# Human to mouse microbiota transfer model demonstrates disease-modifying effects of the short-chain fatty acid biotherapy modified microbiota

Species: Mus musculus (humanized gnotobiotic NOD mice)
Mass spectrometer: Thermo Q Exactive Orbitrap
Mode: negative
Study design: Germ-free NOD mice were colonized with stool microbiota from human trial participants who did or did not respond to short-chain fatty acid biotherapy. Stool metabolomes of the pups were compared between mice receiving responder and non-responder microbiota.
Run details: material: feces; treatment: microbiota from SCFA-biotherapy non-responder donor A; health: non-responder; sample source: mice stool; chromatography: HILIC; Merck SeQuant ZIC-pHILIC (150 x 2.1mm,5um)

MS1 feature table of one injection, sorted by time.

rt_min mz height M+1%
10.22 266.0895 3.5e5 -
10.23 228.0990 1.2e6 -
10.23 181.0503 8.0e5 -
10.23 248.0651 2.3e5 -
10.23 195.0662 2.2e5 -
10.25 121.0294 3.6e5 -
10.25 376.1154 2.7e5 -
10.26 151.0400 1.5e6 -
10.26 267.0180 1.1e6 -
10.26 290.1245 3.8e5 -
10.26 539.1393 2.4e5 -
10.28 249.0615 2.4e6 11
10.28 110.0359 6.4e5 -
10.28 149.0817 6.3e5 -
10.28 273.1820 4.4e5 -
10.28 187.0247 2.5e5 -
10.28 438.1617 2.4e5 -
10.28 570.1341 2.4e5 -
10.28 319.1030 2.2e5 -
10.29 172.0248 4.0e5 -
10.29 202.0442 2.8e5 -
10.29 134.0540 2.3e5 -
10.29 215.0664 2.3e5 -
10.31 153.0390 2.9e5 -
10.31 173.0105 2.4e5 -
10.31 344.0981 2.3e5 -
10.31 349.0940 2.3e5 -
10.32 239.0671 1.9e6 11
10.32 134.0491 9.4e5 -
10.32 176.0465 6.7e5 -
10.32 213.0075 4.2e5 -
10.32 154.0622 3.3e5 -
10.32 260.0865 2.8e5 -
10.34 231.1239 6.9e5 -
10.34 391.1228 2.6e5 -
10.35 284.0442 6.3e5 -
10.35 326.1097 6.3e5 -
10.35 281.0337 2.7e5 -
10.35 390.1622 2.4e5 -
10.35 291.0179 2.4e5 -
10.35 433.1129 2.3e5 -
10.37 135.0662 2.3e6 -
10.37 181.0367 1.8e6 -
10.37 237.0988 1.4e6 -
10.37 263.0774 1.1e6 -
10.37 307.1299 8.4e5 -
10.37 184.0726 6.1e5 -
10.37 213.0768 4.8e5 -
10.37 334.1143 4.3e5 -
10.37 294.0840 3.5e5 -
10.37 224.0550 3.1e5 -
10.37 155.0826 2.7e5 -
10.37 253.2171 2.5e5 -
10.37 402.1387 2.5e5 -
10.37 194.0822 2.4e5 -
10.37 214.0179 2.4e5 -
10.38 157.0506 9.2e5 -
10.38 273.0976 4.8e5 -
10.38 432.1500 2.8e5 -
10.38 400.1243 2.8e5 -
10.38 677.3414 2.6e5 -
10.38 253.1307 2.2e5 -
10.40 271.0821 2.2e6 -
10.40 265.0937 7.9e5 -
10.40 262.0716 4.1e5 -
10.40 342.1308 4.0e5 -
10.40 230.1143 3.9e5 -
10.40 246.9892 2.8e5 -
10.40 194.0457 2.4e5 -
10.41 227.0030 1.5e6 -
10.41 320.0775 8.2e5 -
10.41 396.1291 7.9e5 30
10.41 595.1288 4.1e5 -
10.41 317.1247 3.9e5 -
10.43 288.0867 3.1e5 -
10.43 327.0936 3.1e5 -
10.43 363.1082 2.9e5 -
10.43 427.1284 2.8e5 -
10.43 399.1881 2.3e5 -
10.45 89.0242 1.1e6 -
10.45 321.1086 4.5e5 -
10.45 181.0869 3.9e5 -
10.45 287.1017 3.3e5 -
10.45 327.1317 3.2e5 -
10.45 258.1458 2.7e5 -
10.45 289.1655 2.5e5 -
10.45 210.0883 2.5e5 -
10.46 91.0400 2.3e6 -
10.46 297.0615 5.6e5 -
10.46 87.0086 3.6e5 -
10.46 440.0866 3.0e5 -
10.46 739.4950 2.6e5 -
10.46 250.0720 2.5e5 -
10.48 152.0358 7.0e5 -
10.48 440.1420 3.6e5 -
10.48 397.1913 3.4e5 -
10.48 353.0871 2.7e5 -
10.48 418.1715 2.6e5 -
10.48 108.0504 2.6e5 -
10.48 274.0468 2.5e5 -
10.49 368.1466 7.7e5 -
10.49 251.0230 4.0e5 -
10.49 159.5352 3.8e5 -
10.49 401.1074 3.0e5 -
10.49 150.0172 3.0e5 -
10.49 391.1235 3.0e5 -
10.49 157.0618 2.9e5 -
10.49 117.0193 2.4e5 -
10.49 377.1076 2.3e5 -
10.51 283.0941 2.0e6 13
10.51 131.0906 1.8e6 -
10.51 478.1127 6.7e5 38
10.51 277.0389 5.9e5 -
10.51 180.0444 5.5e5 -
10.51 345.0802 4.8e5 -
10.51 87.0087 4.6e5 -
10.51 185.0646 3.3e5 -
10.51 369.1431 2.6e5 -
10.52 313.1521 2.4e6 18
10.52 396.1885 1.7e6 -
10.52 181.5720 4.8e5 -
10.52 487.3049 3.7e5 -
10.52 366.1040 2.9e5 -
10.52 339.1553 2.8e5 -
10.52 130.0772 2.8e5 -
10.54 155.0349 7.8e5 -
10.54 315.0946 4.5e5 -
10.54 346.1139 4.1e5 -
10.54 307.0491 3.7e5 -
10.54 237.0889 2.8e5 -
10.55 364.1510 1.7e6 24
10.55 114.0195 1.3e6 -
10.55 203.0754 1.0e6 -
10.55 173.0456 7.6e5 -
10.55 263.0229 4.3e5 -
10.55 406.1337 3.5e5 -
10.55 186.0407 3.1e5 -
10.55 288.0815 3.0e5 -
10.55 245.0778 2.4e5 -
10.57 204.0512 8.1e5 -
10.57 455.1762 4.4e5 -
10.57 199.0977 4.0e5 -
10.57 248.0174 2.9e5 -
10.58 362.1171 5.5e5 -
10.58 229.1083 4.8e5 -
10.58 120.0503 4.1e5 -
10.60 227.0392 3.6e5 -
10.60 255.0509 2.8e5 -
10.60 363.1422 2.2e5 -
10.61 161.0336 6.4e5 -
10.61 218.1117 4.4e5 -
10.61 191.0199 3.7e5 -
10.61 320.0978 3.4e5 -
10.61 207.9918 2.5e5 -
10.61 303.1199 2.3e5 -
10.63 94.9805 2.0e6 -
10.63 243.1237 1.5e6 18
10.63 370.0597 1.1e6 -
10.63 243.0175 5.9e5 -
10.63 150.0558 4.4e5 -
10.63 295.1037 2.9e5 -
10.63 297.0360 2.7e5 -
10.64 149.0454 2.1e6 -
10.64 278.0969 6.1e5 -
10.64 121.0582 5.1e5 -
10.64 266.1029 4.0e5 -
10.64 262.0362 3.3e5 -
10.64 447.2166 3.2e5 -
10.64 112.0403 2.4e5 -
10.66 185.0569 8.9e5 -
10.66 173.0930 5.0e5 -
10.66 123.0558 4.2e5 -
10.66 363.1279 3.6e5 -
10.66 121.0406 3.5e5 -
10.66 213.0877 3.4e5 -
10.66 189.0516 2.9e5 -
10.66 303.0524 2.3e5 -
10.66 274.0804 2.3e5 -
10.67 409.1247 9.4e5 -
10.67 162.0770 8.9e5 -
10.67 125.8998 7.4e5 -
10.67 376.1608 6.8e5 -
10.67 103.0400 3.6e5 -
10.67 329.1354 3.5e5 -
10.67 305.1063 2.9e5 -
10.69 339.0718 8.9e5 -
10.69 242.1132 8.2e5 -
10.69 221.0123 4.0e5 -
10.69 213.0406 3.9e5 -
10.69 130.0508 3.4e5 -
10.69 365.1343 3.0e5 -
10.69 333.0281 3.0e5 -
10.70 341.1467 2.5e6 18
10.70 237.0614 2.3e6 -
10.70 180.9812 1.5e6 -
10.70 239.0230 7.3e5 -
10.70 306.1195 6.1e5 -
10.70 239.0760 4.6e5 -
10.70 368.0987 4.3e5 -
10.70 400.1241 3.6e5 -
